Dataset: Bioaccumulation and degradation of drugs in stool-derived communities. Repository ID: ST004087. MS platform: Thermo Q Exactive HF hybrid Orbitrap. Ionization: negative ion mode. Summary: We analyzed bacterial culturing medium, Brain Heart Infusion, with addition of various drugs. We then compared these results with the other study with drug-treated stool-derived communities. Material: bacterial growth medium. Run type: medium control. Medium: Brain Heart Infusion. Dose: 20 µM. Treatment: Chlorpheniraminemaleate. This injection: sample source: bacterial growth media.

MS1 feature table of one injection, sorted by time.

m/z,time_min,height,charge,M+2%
198.038,1.28,1.9e5,-,-
259.055,1.28,1.8e5,-,-
82.953,1.28,7.3e5,-,-
177.040,1.28,5.4e5,-,-
276.120,1.28,2.6e5,-,-
311.044,1.28,2.4e5,-,-
333.083,1.28,2.2e5,-,-
140.985,1.28,2.2e5,-,-
338.136,1.28,1.9e5,-,-
280.104,1.28,1.7e5,-,-
89.043,1.28,1.5e5,-,-
430.173,1.28,1.5e5,-,-
270.073,1.28,1.4e5,-,-
61.987,1.29,6.2e5,-,-
183.113,1.29,4.8e5,-,-
358.162,1.29,3.9e5,1,-
224.988,1.29,3.3e5,-,-
227.168,1.29,2.6e5,-,-
273.109,1.29,2.3e5,-,-
261.109,1.29,1.8e5,-,-
187.072,1.29,1.4e5,-,-
182.045,1.30,5.1e5,-,-
309.028,1.30,2.7e5,-,-
204.791,1.30,2.2e5,-,-
568.299,1.30,1.5e5,-,-
215.067,1.30,1.4e5,-,-
101.933,1.30,1.3e5,-,-
422.112,1.30,1.5e6,1,-
163.006,1.30,1.5e5,-,-
275.981,1.30,1.5e5,-,-
239.140,1.30,1.4e5,-,-
257.024,1.30,1.2e5,-,-
314.172,1.31,5.8e5,-,-
380.146,1.31,4.8e5,1,-
394.098,1.31,4.4e5,-,-
396.096,1.31,4.0e5,1,-
206.789,1.31,2.8e5,-,-
298.684,1.31,1.8e5,-,-
196.061,1.31,1.7e5,-,-
229.976,1.31,1.6e5,-,-
444.181,1.31,1.4e5,-,-
130.078,1.32,4.8e5,-,-
130.056,1.32,1.8e5,-,-
472.172,1.32,1.2e5,-,-
296.686,1.32,5.0e5,-,-
252.737,1.32,4.0e5,-,-
341.191,1.32,3.7e5,-,-
197.093,1.32,2.9e5,-,-
295.030,1.32,2.3e5,-,-
251.023,1.32,2.0e5,-,-
335.110,1.32,2.0e5,-,-
292.691,1.32,1.9e5,-,-
331.655,1.32,1.7e5,-,-
287.705,1.32,1.5e5,-,-
222.765,1.32,1.5e5,-,-
301.769,1.32,1.4e5,-,-
100.933,1.33,9.4e5,-,-
294.689,1.33,5.1e5,-,-
248.741,1.33,2.3e5,-,-
329.657,1.33,1.9e5,-,-
285.708,1.33,1.7e5,-,-
182.824,1.33,1.6e5,-,-
285.976,1.34,6.0e5,-,-
171.041,1.34,5.9e5,-,-
331.012,1.34,4.8e5,-,-
250.739,1.34,4.6e5,-,-
329.014,1.34,4.1e5,-,-
208.786,1.34,2.1e5,-,-
373.607,1.34,1.4e5,-,-
270.017,1.34,1.3e5,-,-
375.605,1.34,2.2e5,-,-
156.101,1.34,1.8e5,-,-
287.994,1.34,1.7e5,-,-
377.603,1.34,1.3e5,-,-
212.976,1.34,1.3e5,-,-
224.763,1.34,1.3e5,-,-
343.013,1.34,1.2e5,-,-
297.028,1.35,2.4e5,-,-
254.096,1.35,2.2e5,-,-
341.016,1.35,1.3e5,-,-
268.019,1.35,1.2e5,-,-
283.978,1.36,6.1e5,-,-
239.004,1.36,5.5e5,-,-
199.108,1.36,3.4e5,-,-
432.163,1.36,2.4e5,-,-
383.146,1.36,1.8e5,-,-
421.173,1.36,1.7e5,-,-
214.974,1.36,1.3e5,-,-
115.920,1.37,1.1e6,-,-
243.099,1.37,1.1e6,1,-
241.002,1.37,6.0e5,-,-
204.051,1.37,4.8e5,-,-
477.199,1.37,4.3e5,1,-
387.189,1.37,3.8e5,-,-
307.012,1.37,2.9e5,-,-
505.167,1.37,2.0e5,-,-
507.165,1.37,1.9e5,-,-
409.173,1.37,1.5e5,-,-
89.039,1.37,1.4e5,-,-
108.045,1.37,1.3e5,-,-
219.077,1.37,8.4e5,1,-
116.928,1.37,6.8e5,-,-
293.136,1.37,5.1e5,-,-
250.057,1.37,4.2e5,-,-
181.098,1.37,3.0e5,-,-
356.146,1.37,2.6e5,-,-
273.071,1.37,2.4e5,-,-
116.920,1.37,1.7e5,-,-
337.004,1.37,1.5e5,-,-
271.094,1.37,1.2e5,-,-
453.200,1.38,7.0e5,1,-
475.183,1.38,5.1e5,-,-
385.173,1.38,3.6e5,-,-
325.013,1.38,3.1e5,-,-
305.014,1.38,2.5e5,-,-
511.183,1.38,2.2e5,-,-
395.146,1.38,1.4e5,-,-
353.024,1.38,1.2e5,-,-
202.018,1.39,3.1e5,-,-
285.065,1.39,2.7e5,-,-
140.082,1.39,1.4e5,-,-
451.184,1.39,1.1e6,1,-
114.019,1.39,4.2e5,-,-
430.147,1.39,2.4e5,-,-
489.200,1.39,2.3e5,-,-
227.164,1.39,1.7e5,-,-
222.974,1.40,4.6e5,-,-
487.184,1.40,3.8e5,-,-
262.039,1.40,3.0e5,-,-
338.109,1.40,2.9e5,-,-
240.028,1.40,2.8e5,-,-
226.085,1.40,2.6e5,-,-
426.244,1.40,2.3e5,-,-
189.096,1.40,1.9e5,-,-
476.187,1.40,1.6e5,-,-
427.184,1.40,1.3e5,-,-
418.162,1.40,1.2e5,-,-
113.035,1.41,5.6e5,-,-
135.054,1.41,4.3e5,-,-
267.109,1.41,4.1e5,-,-
406.162,1.41,2.6e5,-,-
293.076,1.41,2.4e5,-,-
165.066,1.41,2.2e5,-,-
384.178,1.41,1.8e5,-,-
466.147,1.41,1.6e5,-,-
248.078,1.41,1.5e5,-,-
438.200,1.41,1.4e5,-,-
204.993,1.41,1.2e5,-,-
314.115,1.42,1.3e6,1,-
382.162,1.42,6.3e5,1,-
159.046,1.42,5.3e5,-,-
167.001,1.42,3.4e5,-,-
316.151,1.42,2.6e5,-,-
199.061,1.42,2.3e5,-,-
332.020,1.42,2.1e5,-,-
361.125,1.42,2.0e5,-,-
290.125,1.42,2.0e5,-,-
358.199,1.42,1.4e5,-,-
301.012,1.42,1.4e5,-,-
270.098,1.42,3.5e5,-,-
225.028,1.42,2.8e5,-,-
227.043,1.42,1.3e5,-,-
128.035,1.43,1.5e6,-,-
144.923,1.43,6.5e5,-,-
313.141,1.43,3.8e5,-,-
359.146,1.43,2.9e5,-,-
436.184,1.43,2.5e5,-,-
216.051,1.43,2.4e5,-,-
303.083,1.43,2.1e5,-,-
71.013,1.43,1.8e5,-,-
391.136,1.43,1.4e5,-,-
344.146,1.43,1.3e5,-,-
263.071,1.44,1.2e6,-,-
411.225,1.44,5.9e5,1,-
367.162,1.44,3.6e5,-,-
388.188,1.44,2.9e5,-,-
215.973,1.44,2.9e5,-,-
232.975,1.44,2.3e5,-,-
260.114,1.44,1.7e5,-,-
336.130,1.44,1.7e5,-,-
274.130,1.44,1.6e5,-,-
306.120,1.44,1.4e5,-,-
301.997,1.44,1.4e5,-,-
224.054,1.44,1.4e5,-,-
133.077,1.44,9.3e5,-,-
257.078,1.44,2.7e5,-,-
96.008,1.44,2.2e5,-,-
182.056,1.44,1.9e5,-,-
156.102,1.45,5.1e5,-,-
201.088,1.45,4.7e5,-,-
133.056,1.45,2.7e5,-,-
246.065,1.45,2.1e5,-,-
157.061,1.45,1.5e5,-,-
259.094,1.46,2.1e5,-,-
189.040,1.46,1.6e5,-,-
126.066,1.46,1.3e5,-,-
373.162,1.46,1.3e5,-,-
158.050,1.46,1.7e5,-,-
289.039,1.46,1.2e5,-,-
125.046,1.47,9.6e5,-,-
